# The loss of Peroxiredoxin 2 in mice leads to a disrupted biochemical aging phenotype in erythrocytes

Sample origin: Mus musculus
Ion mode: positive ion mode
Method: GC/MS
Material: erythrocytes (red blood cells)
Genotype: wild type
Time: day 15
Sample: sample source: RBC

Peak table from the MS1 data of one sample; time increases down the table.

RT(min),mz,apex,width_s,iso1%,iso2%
15.29,339.5,8.0e4,2,-,-
15.29,249.2,6.1e4,3,-,-
15.30,195.1,6.2e4,8,-,-
15.30,190.6,1.8e5,3,-,-
15.31,91.2,6.3e4,2,-,-
15.31,146.2,1.0e5,2,-,-
15.31,71.9,7.3e4,3,-,-
15.31,203.5,6.9e4,2,-,-
15.31,401.1,6.0e4,5,-,-
15.31,177.1,9.7e4,3,-,-
15.31,249.1,8.9e4,6,-,-
15.31,197.2,6.3e4,4,-,-
15.31,117.9,6.0e4,2,-,-
15.32,192.8,1.4e5,3,-,-
15.32,279.2,8.2e4,3,-,-
15.33,428.8,1.1e5,2,-,-
15.34,117.1,9.1e4,2,-,-
15.34,269.2,8.3e4,2,-,-
15.34,118.9,7.9e4,3,-,-
15.34,133.1,2.3e5,11,-,-
15.34,253.1,8.7e4,2,-,-
15.35,210.1,7.3e4,8,-,-
15.35,176.5,6.5e4,6,-,-
15.35,414.9,1.0e5,2,-,-
15.36,430.2,7.6e4,1,-,-
15.36,295.1,6.0e4,1,-,-
15.36,279.9,1.0e5,2,-,-
15.36,431.4,6.2e4,2,-,-
15.37,192.2,1.6e5,3,-,-
15.38,205.2,1.6e5,9,-,-
15.38,339.8,6.6e4,2,-,-
15.39,135.3,6.6e4,2,-,-
15.39,103.1,7.5e4,2,-,-
15.39,119.1,6.9e4,1,-,-
15.39,179.1,6.4e4,4,-,-
15.40,356.0,8.1e4,2,-,-
15.40,430.1,7.0e4,2,-,-
15.40,295.5,6.0e4,2,-,-
15.41,71.2,7.0e4,3,-,-
15.41,132.2,6.0e4,3,-,-
15.41,96.3,1.1e5,3,-,-
15.41,194.1,7.0e4,3,-,-
15.42,119.1,7.1e4,1,-,-
15.42,327.9,7.1e4,2,-,-
15.43,118.7,8.2e4,3,-,-
15.43,295.1,6.7e4,5,-,-
15.43,178.2,6.2e4,2,-,-
15.44,268.1,7.9e4,4,-,-
15.44,310.9,6.2e4,1,-,-
15.45,119.1,9.1e4,1,-,-
15.45,210.1,6.5e4,8,-,-
15.46,279.6,1.1e5,1,-,-
15.46,146.2,1.3e5,1,-,-
15.46,59.1,1.2e5,2,-,-
15.46,401.2,6.8e4,1,-,-
15.46,297.1,6.3e4,2,-,-
15.47,135.1,1.0e5,11,-,-
15.47,253.1,9.1e4,1,-,-
15.47,69.1,6.0e4,4,-,-
15.47,248.9,1.2e5,1,-,-
15.48,131.2,9.3e4,1,-,-
15.48,203.9,8.3e4,2,-,-
15.48,266.1,6.5e4,11,-,-
15.48,55.1,8.0e4,4,-,-
15.48,81.1,6.0e4,2,-,-
15.49,252.8,7.8e4,1,-,-
15.49,194.1,1.1e5,1,-,-
15.49,220.7,9.0e4,2,-,-
15.49,77.2,6.2e4,3,-,-
15.51,146.4,1.3e5,2,-,-
15.51,280.1,1.0e5,2,-,-
15.51,415.0,9.8e4,2,-,-
15.51,190.3,9.4e4,9,-,-
15.51,71.2,7.1e4,2,-,-
15.51,115.0,6.3e4,3,-,-
15.52,205.4,1.5e5,2,-,-
15.52,72.0,6.8e4,1,-,-
15.52,283.4,9.7e4,1,-,-
15.52,266.1,9.1e4,1,-,-
15.52,279.5,7.2e4,4,-,-
15.52,340.1,6.5e4,3,-,-
15.53,324.6,9.0e4,2,-,-
15.53,133.8,7.2e4,2,-,-
15.53,76.0,6.7e4,2,-,-
15.53,250.0,6.2e4,2,-,-
15.54,430.2,1.1e5,2,-,-
15.54,96.9,8.9e4,7,-,-
15.54,251.1,8.3e4,5,-,-
15.54,431.1,6.9e4,2,-,-
15.54,194.2,8.6e4,1,-,-
15.54,203.4,6.9e4,1,-,-
15.55,356.1,7.7e4,3,-,-
15.55,280.5,1.9e5,2,-,-
15.55,197.2,6.0e4,7,-,-
15.56,343.1,1.3e5,2,-,-
15.56,58.7,8.2e4,2,-,-
15.56,295.1,6.1e4,5,-,-
15.56,249.1,1.3e5,3,-,-
15.56,131.1,9.8e4,3,-,-
15.56,431.1,7.9e4,1,26,-
15.56,177.1,1.3e5,2,-,-
15.56,203.0,7.4e4,2,-,-
15.56,344.0,7.4e4,1,-,-
15.58,205.5,1.5e5,2,-,-
15.58,415.2,7.5e4,4,-,-
15.58,414.6,6.8e4,3,-,-
15.58,269.2,7.2e4,1,-,-
15.59,279.2,6.1e4,2,-,-
15.59,265.1,1.3e5,1,-,-
15.59,77.0,6.0e4,5,-,-
15.60,179.1,6.8e4,3,-,-
15.60,324.5,6.8e4,1,-,-
15.61,190.0,6.3e4,2,-,-
15.61,71.9,1.4e5,1,-,-
15.61,219.1,6.9e4,1,-,-
15.62,59.2,1.1e5,1,-,-
15.63,342.8,8.9e4,2,-,-
15.63,119.0,8.8e4,2,-,-
15.63,325.1,1.6e5,18,-,-
15.63,220.8,8.6e4,2,-,-
15.63,399.2,6.0e4,3,-,-
15.63,163.2,6.0e4,2,-,-
15.63,176.8,5.9e4,4,-,-
15.63,117.0,7.7e4,8,-,-
15.63,431.2,6.0e4,3,-,-
15.65,202.5,6.2e4,2,-,-
15.65,148.1,1.3e5,9,-,-
15.65,204.3,8.1e4,1,-,-
15.66,72.1,1.2e5,2,-,-
15.66,132.3,9.8e4,1,-,-
15.66,279.8,7.9e4,5,-,-
15.66,96.9,7.8e4,4,-,-
15.67,340.1,8.5e4,4,-,-
15.67,269.1,8.0e4,2,-,-
15.67,339.2,6.6e4,1,-,-
15.67,146.7,2.0e5,3,-,-
15.68,205.2,1.2e5,3,-,-
15.68,204.2,6.3e4,1,-,-
15.68,222.2,7.9e4,2,-,-
15.69,88.9,7.0e4,2,-,-
15.69,196.9,6.3e4,6,-,-
15.70,205.8,2.0e5,2,-,-
15.70,357.3,6.0e4,3,-,-
15.71,146.3,1.2e5,5,-,-
15.71,71.1,6.8e4,5,-,-
15.71,489.2,6.2e4,2,-,-
15.71,72.2,1.3e5,4,-,-
15.71,195.2,6.5e4,1,-,-
15.71,81.0,6.2e4,1,-,-
15.72,134.7,7.4e4,2,-,-
15.72,222.1,6.4e4,3,-,-
15.72,329.1,6.2e4,4,-,-
15.73,205.2,1.6e5,3,-,-
15.73,71.5,6.5e4,3,-,-
15.73,134.0,6.2e4,2,-,-
15.73,95.1,5.9e4,2,-,-
15.73,194.1,8.8e4,1,-,-
15.73,145.9,6.1e4,1,-,-
15.73,489.2,6.1e4,1,-,-
15.74,220.4,7.4e4,2,-,-
15.74,268.2,7.3e4,2,-,-
15.75,415.1,1.0e5,6,-,-
15.75,431.2,6.6e4,1,39,-
15.75,339.0,5.9e4,3,-,-
15.76,279.2,9.8e4,2,-,-
15.76,179.1,9.3e4,1,-,-
15.76,77.1,9.1e4,2,-,-
15.76,97.0,6.1e4,2,-,-
15.77,149.1,1.1e5,2,-,-
15.77,269.1,8.3e4,2,-,-
15.77,356.2,7.1e4,2,-,-
15.77,146.3,1.1e5,1,-,-
15.77,132.7,8.8e4,2,-,-
15.77,190.2,6.2e4,2,-,-
15.78,204.1,7.2e4,3,-,-
15.78,145.7,7.2e4,3,-,-
15.78,163.2,6.4e4,1,-,-
15.78,249.4,6.1e4,2,-,-
15.78,190.7,1.6e5,2,-,-
15.78,326.0,9.8e4,2,-,-
15.78,280.2,1.4e5,2,-,-
15.78,430.2,1.2e5,2,-,-
15.78,134.6,8.2e4,3,-,-
15.78,145.0,8.1e4,1,-,-
15.78,220.7,7.0e4,2,-,-
15.79,205.3,1.5e5,2,-,-
15.80,340.2,1.0e5,1,-,-
15.80,279.7,8.0e4,2,-,-
15.80,194.2,7.4e4,1,-,-
15.80,204.9,1.3e5,8,-,-
15.80,119.0,1.1e5,1,-,-
15.80,266.1,6.9e4,2,-,-
15.81,295.2,8.2e4,1,-,-
15.81,401.1,7.8e4,1,-,-
15.81,250.1,7.6e4,2,-,-
15.81,328.1,6.1e4,2,-,-
15.82,131.1,7.6e4,2,-,-
15.82,204.5,6.7e4,1,-,-
15.82,196.8,7.5e4,3,-,-
15.82,165.0,6.2e4,1,-,-
15.83,429.9,7.5e4,4,-,-
15.83,78.2,5.9e4,5,-,-
15.83,340.3,9.1e4,1,-,-
15.83,219.2,8.7e4,2,-,-
15.84,205.5,1.4e5,2,-,-
15.84,343.3,1.2e5,2,-,-
15.84,279.3,7.0e4,2,-,-
15.84,265.4,5.9e4,2,-,-
15.85,264.7,6.7e4,3,-,-
15.85,414.8,6.6e4,2,-,-
15.85,428.7,8.3e4,3,-,-
15.86,326.7,7.9e4,2,-,-
15.87,72.2,1.2e5,6,-,-
15.87,343.0,1.5e5,4,-,-
15.88,429.2,1.6e5,4,-,-
15.88,340.2,9.9e4,6,-,-
15.88,253.1,6.6e4,3,-,-
15.88,327.0,1.5e5,5,-,-
15.88,162.9,6.6e4,1,-,-
15.88,88.4,6.1e4,2,-,-
15.89,430.2,7.8e4,1,-,-
15.89,431.1,6.6e4,1,-,-
15.89,356.2,5.9e4,2,-,-
15.89,355.8,7.8e4,3,-,-
15.89,210.1,7.7e4,4,-,-
15.90,402.2,6.2e4,2,-,-
15.90,95.3,9.7e4,2,-,-
15.90,59.0,8.8e4,2,-,-
15.90,133.3,1.5e5,2,-,-
15.90,96.7,6.0e4,3,-,-
15.91,219.1,6.4e4,2,-,-
15.91,204.4,8.2e4,1,-,-
15.91,194.9,6.6e4,2,-,-
15.92,356.2,9.9e4,3,-,-
15.92,280.2,9.4e4,5,-,-
15.92,249.3,8.3e4,2,-,-
15.92,129.2,6.1e4,2,-,-
15.92,266.2,8.5e4,2,-,-
15.93,176.6,8.0e4,2,-,-
15.93,284.0,7.4e4,1,-,-
15.93,128.9,7.0e4,3,-,-
15.93,71.1,7.0e4,3,-,-
15.93,179.3,7.3e4,3,-,-
15.93,177.2,7.7e4,2,-,-
15.93,179.0,6.9e4,3,-,-
15.93,97.1,6.8e4,1,-,-
15.94,205.3,1.5e5,5,-,-
15.94,326.2,9.7e4,3,-,-
15.94,312.3,9.1e4,4,-,-
15.94,310.9,8.4e4,1,-,-
15.94,252.2,6.1e4,1,-,-
15.95,163.1,7.4e4,4,-,-
15.95,55.1,6.9e4,4,-,-
15.96,329.1,6.0e4,1,-,-
15.96,269.1,7.1e4,2,-,-
15.96,220.1,5.9e4,1,-,-
15.97,197.2,8.9e4,3,-,-
15.97,72.3,2.1e5,2,-,-
15.97,146.3,1.1e5,3,-,-
15.97,284.2,7.5e4,3,-,-
15.97,219.1,6.4e4,3,-,-
15.98,268.1,6.5e4,5,-,-
15.98,55.2,6.9e4,2,-,-
15.98,414.2,6.0e4,2,-,-
15.99,131.2,7.9e4,2,-,-
15.99,297.3,7.6e4,2,-,-
15.99,295.1,6.8e4,2,-,-
15.99,133.0,2.2e5,10,-,-
15.99,431.2,6.0e4,3,-,-
16.00,190.7,1.3e5,3,-,-
16.00,429.8,8.8e4,1,-,-
16.00,165.1,8.1e4,2,10,-
16.00,96.2,2.8e5,3,-,-
16.00,356.8,6.9e4,2,-,-
16.00,253.1,6.4e4,2,-,-
16.01,339.7,8.8e4,4,-,-
16.01,72.3,2.3e5,2,-,-
16.01,309.3,6.3e4,3,-,-
16.02,164.9,7.1e4,1,-,-
16.02,284.2,6.8e4,1,-,-
16.02,77.1,6.3e4,6,-,-
16.02,69.2,6.3e4,2,-,-
16.03,114.8,6.4e4,2,-,-
16.03,354.6,6.1e4,1,-,-
16.03,326.5,1.0e5,3,-,-
16.03,177.0,1.0e5,7,-,-
16.04,326.0,8.0e4,4,-,-
16.04,131.1,6.6e4,3,-,-
16.05,132.1,5.9e4,3,-,-
16.05,118.9,1.1e5,2,-,-
16.05,267.1,2.2e5,30,26,-
16.05,313.3,7.1e4,1,33,-
16.05,163.2,6.4e4,3,-,-
16.05,85.2,6.2e4,2,-,-
16.06,401.1,1.0e5,2,-,-
16.06,204.1,8.7e4,2,-,-
16.06,280.1,8.0e4,2,-,-
16.06,219.1,6.8e4,1,-,-
16.06,133.8,6.2e4,2,-,-
16.06,252.5,6.0e4,2,-,-
16.07,163.0,7.3e4,2,-,-
16.07,205.1,1.4e5,7,-,-
16.07,131.1,7.2e4,3,-,-
16.07,197.1,7.6e4,3,-,-
16.08,324.8,1.4e5,3,-,-
16.08,145.5,7.9e4,2,-,-
16.08,340.1,7.3e4,2,-,-
16.08,66.0,7.2e4,2,-,-
16.09,115.2,6.4e4,2,-,-
16.09,355.4,1.3e5,2,-,-
16.09,210.1,8.1e4,4,-,-
16.09,279.5,7.6e4,2,-,-
16.09,253.0,7.2e4,2,29,-
16.10,340.6,2.2e5,3,-,-
16.10,81.2,7.3e4,1,-,-
16.10,59.1,9.7e4,4,-,-
16.10,96.8,6.7e4,2,-,-
16.10,326.4,6.3e4,2,-,-
16.10,192.6,1.2e5,2,-,-
16.11,146.6,1.7e5,2,-,-
16.11,430.1,9.6e4,2,-,-
16.11,103.1,6.8e4,3,-,-
16.12,132.5,1.3e5,2,-,-
16.12,268.1,8.6e4,1,-,-
16.12,146.2,8.5e4,4,-,-
16.12,328.1,8.0e4,5,-,-
16.12,197.4,6.5e4,3,-,-
16.12,179.1,6.3e4,4,-,-
16.12,78.1,6.5e4,4,-,-
16.12,283.1,1.9e5,2,-,-
16.12,145.3,8.3e4,1,-,-
16.12,220.4,6.0e4,3,-,-
16.13,343.1,1.2e5,6,-,-
16.13,249.0,1.1e5,11,-,-
16.13,344.2,6.2e4,4,-,-
16.14,280.1,7.9e4,3,-,-
16.15,264.6,6.6e4,2,-,-
16.15,206.0,2.7e5,2,-,-
16.15,402.1,6.0e4,1,-,-
16.16,429.2,1.8e5,5,-,-
16.16,131.1,6.7e4,2,-,-
16.16,76.8,6.1e4,2,-,-
16.16,163.0,6.5e4,4,-,-
16.17,269.1,1.1e5,1,-,-
16.17,96.9,9.7e4,5,-,-
16.17,72.2,2.1e5,2,-,-
16.17,327.7,9.8e4,1,-,-
16.17,78.0,6.1e4,3,-,-
16.18,192.1,1.5e5,3,-,-
16.18,87.2,6.1e4,2,-,-
16.18,279.9,6.1e4,2,-,-
16.19,355.3,1.1e5,2,-,-
16.19,117.1,8.2e4,9,-,-
16.19,431.1,6.2e4,3,-,-
16.19,340.3,1.1e5,2,-,-
16.19,190.2,8.2e4,6,-,-
16.19,278.9,7.6e4,1,-,-
16.19,146.4,7.9e4,1,-,-
16.19,133.9,6.7e4,4,-,-
16.20,326.1,9.1e4,7,-,-
16.20,194.1,7.2e4,2,-,-
16.20,95.0,6.8e4,1,-,-
16.20,89.1,6.5e4,1,-,-
16.20,251.1,1.0e5,2,-,-
16.21,278.5,7.1e4,1,-,-
16.21,280.4,2.0e5,2,-,-
16.21,197.2,9.4e4,2,-,-
16.21,59.1,8.7e4,2,-,-
16.21,131.0,6.7e4,3,-,-
16.21,115.0,6.5e4,3,-,-
16.22,205.2,2.0e5,4,-,-
16.22,133.0,2.3e5,4,-,-
16.22,210.1,7.1e4,4,-,-
16.22,176.6,6.2e4,2,-,-
16.22,295.1,8.3e4,2,-,-
16.22,384.9,8.0e4,1,-,-
16.22,77.1,6.9e4,3,-,-
16.22,134.2,6.1e4,1,-,-
16.23,132.1,7.1e4,2,-,-
16.23,253.1,6.5e4,1,-,-
16.23,97.1,6.4e4,2,-,-
16.23,431.2,7.5e4,1,-,-
16.23,401.0,6.9e4,3,-,-
16.23,67.1,6.0e4,1,-,-
16.24,118.7,8.8e4,2,-,-
16.24,311.1,7.8e4,1,-,-
16.24,264.9,1.3e5,3,-,-
16.24,415.2,7.7e4,2,40,-
16.24,266.9,1.3e5,3,-,-
16.24,284.2,6.9e4,1,-,-
16.25,278.9,7.6e4,1,-,-
16.26,222.2,7.5e4,4,-,-
16.26,131.2,6.3e4,3,-,-
16.26,254.1,5.9e4,1,-,-
16.26,146.4,1.4e5,1,-,-
16.26,430.3,7.0e4,3,-,-
16.26,414.8,6.8e4,3,-,-
16.26,195.0,6.6e4,2,-,-
16.26,313.0,6.2e4,1,-,-
16.26,269.2,6.0e4,1,-,-
